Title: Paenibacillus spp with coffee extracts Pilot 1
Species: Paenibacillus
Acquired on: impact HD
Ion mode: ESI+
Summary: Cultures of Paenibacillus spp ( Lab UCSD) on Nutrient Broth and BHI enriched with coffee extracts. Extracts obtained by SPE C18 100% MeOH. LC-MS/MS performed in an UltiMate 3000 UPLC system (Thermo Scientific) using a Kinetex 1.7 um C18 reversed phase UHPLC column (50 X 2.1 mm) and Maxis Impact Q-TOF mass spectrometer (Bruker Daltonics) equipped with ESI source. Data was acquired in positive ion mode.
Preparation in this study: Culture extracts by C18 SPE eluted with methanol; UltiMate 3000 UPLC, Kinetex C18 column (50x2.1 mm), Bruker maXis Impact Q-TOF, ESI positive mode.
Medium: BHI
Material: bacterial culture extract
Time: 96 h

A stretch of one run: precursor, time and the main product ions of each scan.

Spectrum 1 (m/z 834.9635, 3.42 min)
productMz = [136.044,181.070,229.134,292.114,293.115,421.162,624.876,625.379,730.380,834.964];
ab = [814,440,999,930,253,809,307,271,236,335];

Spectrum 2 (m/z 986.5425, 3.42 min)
productMz = [245.108,337.211,360.181,365.208,480.277,481.280,609.338,724.404,725.408,986.542];
ab = [99,295,100,576,999,295,123,310,143,433];

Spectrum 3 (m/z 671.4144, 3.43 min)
productMz = [120.046,217.112,245.109,279.154,342.170,360.181,376.214,377.217,473.271,474.274];
ab = [84,128,154,92,62,72,253,61,999,290];

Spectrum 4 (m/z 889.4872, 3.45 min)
productMz = [136.042,217.112,229.133,244.111,263.118,286.160,383.219,384.224,627.350,889.489];
ab = [189,130,379,153,165,167,999,174,328,170];

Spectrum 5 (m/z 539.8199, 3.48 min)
productMz = [70.020,86.056,129.069,169.105,183.124,197.104,211.121,229.134,230.137,355.200];
ab = [122,75,119,330,83,199,118,999,99,76];

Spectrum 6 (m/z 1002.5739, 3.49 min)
productMz = [217.111,229.133,245.109,286.160,383.219,384.222,627.351,628.353,790.416,1002.572];
ab = [101,260,84,109,999,215,416,153,154,252];

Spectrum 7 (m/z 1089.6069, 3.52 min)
productMz = [229.133,300.176,383.219,384.221,463.249,627.350,628.353,707.377,790.417,1089.604];
ab = [196,217,999,219,104,572,215,111,143,303];

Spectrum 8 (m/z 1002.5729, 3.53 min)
productMz = [229.133,245.108,383.219,384.226,399.190,620.344,627.349,628.348,790.419,1002.572];
ab = [199,102,999,185,104,108,354,160,116,149];

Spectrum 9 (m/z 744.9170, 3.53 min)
productMz = [70.022,169.106,197.104,229.134,230.137,338.121,409.199,437.196,438.201,550.284];
ab = [113,537,150,999,153,419,383,487,172,115];

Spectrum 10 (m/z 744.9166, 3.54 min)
productMz = [70.021,169.106,197.105,229.134,230.138,338.123,409.199,437.197,438.201,686.398];
ab = [181,814,197,999,176,431,363,538,141,125];

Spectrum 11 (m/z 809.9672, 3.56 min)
productMz = [200.116,229.131,244.109,263.121,264.125,360.181,361.184,362.187,459.257,638.354];
ab = [40,30,32,286,34,999,213,42,31,62];

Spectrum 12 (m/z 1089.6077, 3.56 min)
productMz = [229.134,245.094,332.135,360.182,383.220,583.322,627.348,628.355,707.380,1089.605];
ab = [223,471,283,231,999,198,493,242,207,401];

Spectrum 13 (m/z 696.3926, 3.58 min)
productMz = [173.101,200.115,228.112,245.094,246.097,342.169,455.259,583.323,584.325,638.352];
ab = [96,379,111,999,154,181,186,285,101,119];

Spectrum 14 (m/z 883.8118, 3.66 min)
productMz = [173.102,226.097,227.083,340.149,344.170,425.244,453.239,816.768,817.104,817.439];
ab = [332,687,311,999,954,287,778,392,621,488];

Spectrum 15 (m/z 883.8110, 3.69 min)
productMz = [173.102,226.098,340.150,344.169,425.243,453.240,816.770,817.103,817.444,817.774];
ab = [444,700,999,840,321,677,334,628,388,317];

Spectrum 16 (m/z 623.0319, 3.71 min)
productMz = [331.940,393.962,413.970,415.964,455.981,475.988,477.984,540.003,558.014,623.032];
ab = [128,242,154,150,194,227,360,999,318,953];

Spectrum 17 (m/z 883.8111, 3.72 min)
productMz = [173.102,200.115,226.098,227.083,245.095,340.150,344.171,453.237,473.274,583.321];
ab = [256,404,426,400,322,663,999,577,471,306];

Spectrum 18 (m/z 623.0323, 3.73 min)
productMz = [331.941,393.962,413.969,415.964,455.981,475.988,477.984,540.003,558.014,623.031];
ab = [141,289,164,141,223,275,385,999,351,939];

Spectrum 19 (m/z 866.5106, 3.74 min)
productMz = [245.104,342.169,344.169,376.214,473.270,474.274,475.277,572.343,583.323,638.352];
ab = [43,52,69,107,999,293,54,54,42,50];

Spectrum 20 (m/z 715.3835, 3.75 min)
productMz = [120.046,186.066,211.085,215.095,229.134,312.157,340.151,473.271,487.230,715.386];
ab = [230,464,170,258,999,211,265,207,274,217];

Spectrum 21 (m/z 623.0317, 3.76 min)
productMz = [331.942,393.962,413.970,415.965,455.981,475.988,477.984,540.003,558.015,623.031];
ab = [128,250,140,152,220,227,425,999,329,844];

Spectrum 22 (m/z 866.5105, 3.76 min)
productMz = [197.104,342.169,344.170,376.213,453.241,473.270,474.274,475.278,583.326,638.355];
ab = [49,73,57,109,50,999,403,56,46,58];

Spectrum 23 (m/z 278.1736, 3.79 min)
productMz = [91.015,105.033,117.035,155.056,179.058,191.061,204.069,205.077,218.087,233.112];
ab = [440,581,710,430,370,999,350,558,760,804];

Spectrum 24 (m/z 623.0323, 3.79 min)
productMz = [331.942,393.962,413.969,415.964,455.982,475.989,477.985,540.003,558.015,623.032];
ab = [147,233,175,151,192,230,395,999,313,946];

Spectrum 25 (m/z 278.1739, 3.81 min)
productMz = [91.014,105.033,117.035,155.056,179.059,191.061,203.062,205.078,218.087,233.112];
ab = [490,570,675,393,381,999,358,535,623,626];

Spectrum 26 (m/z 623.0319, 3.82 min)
productMz = [331.941,393.961,413.971,415.964,455.981,475.988,477.984,540.003,558.015,623.032];
ab = [125,222,140,141,222,260,370,999,349,970];

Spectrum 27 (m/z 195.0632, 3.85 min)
productMz = [83.019,98.022,109.003,110.035,123.009,132.926,138.034,139.038,154.044,195.063];
ab = [63,26,44,274,166,27,999,63,30,266];

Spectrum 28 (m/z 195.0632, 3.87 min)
productMz = [69.000,83.019,98.022,109.003,110.035,123.009,138.034,139.037,154.044,195.063];
ab = [30,81,27,47,298,185,999,43,42,235];

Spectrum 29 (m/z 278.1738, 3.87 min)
productMz = [91.015,105.033,117.035,155.056,179.059,191.060,203.062,205.077,218.087,233.111];
ab = [468,558,638,438,425,999,400,519,804,677];

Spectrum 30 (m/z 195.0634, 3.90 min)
productMz = [70.021,83.020,109.003,110.035,111.019,123.009,138.034,139.037,154.044,195.063];
ab = [29,82,39,248,24,178,999,57,50,228];

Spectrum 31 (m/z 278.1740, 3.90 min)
productMz = [91.015,105.033,117.034,179.059,191.061,203.062,204.069,205.078,218.086,233.112];
ab = [514,588,749,423,999,317,471,690,837,581];

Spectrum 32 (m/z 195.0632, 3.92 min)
productMz = [70.021,83.019,98.022,109.004,110.035,123.009,138.034,139.037,154.043,195.063];
ab = [27,84,24,50,269,220,999,60,39,268];

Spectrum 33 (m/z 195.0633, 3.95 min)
productMz = [70.020,83.019,109.003,110.035,123.009,138.034,139.038,154.045,195.063];
ab = [21,83,42,283,203,999,55,27,243];

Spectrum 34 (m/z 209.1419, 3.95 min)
productMz = [69.000,82.011,125.073,126.077,138.096,149.079,167.091,191.129,209.141];
ab = [25,136,999,55,24,25,119,22,140];

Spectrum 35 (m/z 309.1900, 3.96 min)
productMz = [98.937,116.952,121.042,149.075,164.102,165.111,192.136,207.162,208.166,309.189];
ab = [94,69,78,32,62,213,47,999,172,430];

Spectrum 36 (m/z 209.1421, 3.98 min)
productMz = [70.021,81.003,82.011,98.022,125.074,126.078,149.077,154.045,167.090,209.141];
ab = [39,28,167,29,999,33,30,29,120,140];

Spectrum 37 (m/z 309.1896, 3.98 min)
productMz = [98.937,121.041,150.084,155.053,164.104,165.110,207.162,208.164,307.168,309.188];
ab = [76,95,61,78,72,192,999,116,60,367];

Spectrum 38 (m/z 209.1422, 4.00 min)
productMz = [70.021,81.004,82.011,98.022,125.074,126.078,138.098,154.045,167.090,209.142];
ab = [63,48,214,81,999,68,49,49,171,151];

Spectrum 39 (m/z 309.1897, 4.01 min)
productMz = [98.936,110.035,116.951,120.994,150.085,164.103,165.110,207.162,208.166,307.173];
ab = [70,96,97,81,91,94,158,999,155,817];

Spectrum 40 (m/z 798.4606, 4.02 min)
productMz = [199.099,229.132,298.176,299.181,326.172,342.167,376.217,473.269,474.272,798.457];
ab = [368,133,999,165,464,138,153,810,339,281];

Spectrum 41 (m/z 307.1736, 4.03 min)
productMz = [64.933,98.938,121.043,122.050,130.965,155.053,165.113,207.163,208.171,307.173];
ab = [69,76,58,51,51,67,98,588,50,999];

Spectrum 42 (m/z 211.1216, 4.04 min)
productMz = [70.021,98.021,114.056,125.073,138.095,154.044,167.033,169.049,193.051,211.121];
ab = [296,362,231,320,279,423,190,999,838,257];

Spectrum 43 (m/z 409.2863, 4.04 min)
productMz = [133.068,135.086,145.071,147.086,159.088,161.103,199.124,337.241,355.251,356.256];
ab = [212,204,226,389,668,458,205,195,999,209];

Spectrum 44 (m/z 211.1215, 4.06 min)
productMz = [70.021,98.021,114.056,125.073,138.097,154.043,167.032,169.047,193.052,211.121];
ab = [575,469,269,332,396,514,214,999,856,559];

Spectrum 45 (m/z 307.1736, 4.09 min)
productMz = [84.039,98.938,110.035,116.950,130.034,141.036,155.053,207.161,303.109,307.172];
ab = [103,124,85,109,109,73,186,126,85,999];

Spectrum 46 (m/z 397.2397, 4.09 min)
productMz = [110.035,233.157,249.176,261.175,265.149,266.151,321.157,339.170,351.230,397.239];
ab = [28,50,44,29,433,49,51,90,49,999];

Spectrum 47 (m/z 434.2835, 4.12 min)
productMz = [119.038,120.046,268.211,352.254,370.263,371.267,388.275,389.278,416.272,434.283];
ab = [120,161,51,47,529,145,999,311,98,181];

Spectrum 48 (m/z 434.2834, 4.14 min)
productMz = [119.038,120.046,250.198,268.209,370.264,371.267,388.275,389.278,416.270,434.283];
ab = [177,149,54,70,536,149,999,260,78,125];

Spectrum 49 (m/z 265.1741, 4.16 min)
productMz = [125.037,137.038,138.046,139.055,151.056,153.108,167.090,181.108,223.122,265.171];
ab = [160,488,296,999,113,124,266,518,249,340];

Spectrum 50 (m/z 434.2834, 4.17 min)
productMz = [119.040,120.046,250.198,268.208,370.264,371.269,388.275,389.279,416.270,434.282];
ab = [103,154,41,38,450,131,999,222,68,94];

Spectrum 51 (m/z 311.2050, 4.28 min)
productMz = [98.937,111.009,125.026,153.025,163.084,181.096,191.081,209.094,210.099,237.091];
ab = [110,121,70,314,56,72,214,999,94,165];

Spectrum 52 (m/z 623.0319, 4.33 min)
productMz = [331.941,393.961,413.970,415.965,455.981,475.988,477.983,540.003,558.014,623.032];
ab = [123,246,142,140,202,223,370,999,312,859];

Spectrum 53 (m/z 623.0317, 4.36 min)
productMz = [331.942,393.962,413.969,415.965,455.981,475.989,477.985,540.004,558.013,623.032];
ab = [132,248,156,155,236,247,380,999,314,820];

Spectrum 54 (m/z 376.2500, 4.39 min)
productMz = [126.021,208.121,209.106,218.107,275.158,292.186,293.172,302.172,303.175,376.249];
ab = [46,61,253,113,152,311,188,380,54,999];

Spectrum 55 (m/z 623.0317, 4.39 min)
productMz = [331.941,393.961,413.969,415.964,455.982,475.989,477.985,540.003,558.015,623.032];
ab = [116,217,143,120,194,235,391,999,318,931];

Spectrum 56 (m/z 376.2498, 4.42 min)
productMz = [125.037,208.122,209.106,218.107,275.159,292.187,293.171,302.172,303.174,376.250];
ab = [56,61,228,102,121,298,171,365,59,999];

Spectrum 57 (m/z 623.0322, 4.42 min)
productMz = [331.941,393.962,413.969,415.966,455.981,475.988,477.985,540.003,558.013,623.031];
ab = [137,218,161,138,191,215,413,999,345,913];

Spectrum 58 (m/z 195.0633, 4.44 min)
productMz = [83.019,98.021,109.003,110.035,123.008,138.034,139.038,154.044,195.063];
ab = [68,24,48,286,165,999,48,34,210];

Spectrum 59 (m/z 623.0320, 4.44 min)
productMz = [331.941,393.961,413.970,415.964,455.981,475.988,477.983,540.003,558.015,623.031];
ab = [134,229,158,133,222,231,409,999,370,986];

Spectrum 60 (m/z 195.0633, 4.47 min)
productMz = [69.000,83.019,98.022,109.004,110.035,123.009,138.034,139.038,154.044,195.063];
ab = [29,101,25,56,249,203,999,61,42,233];
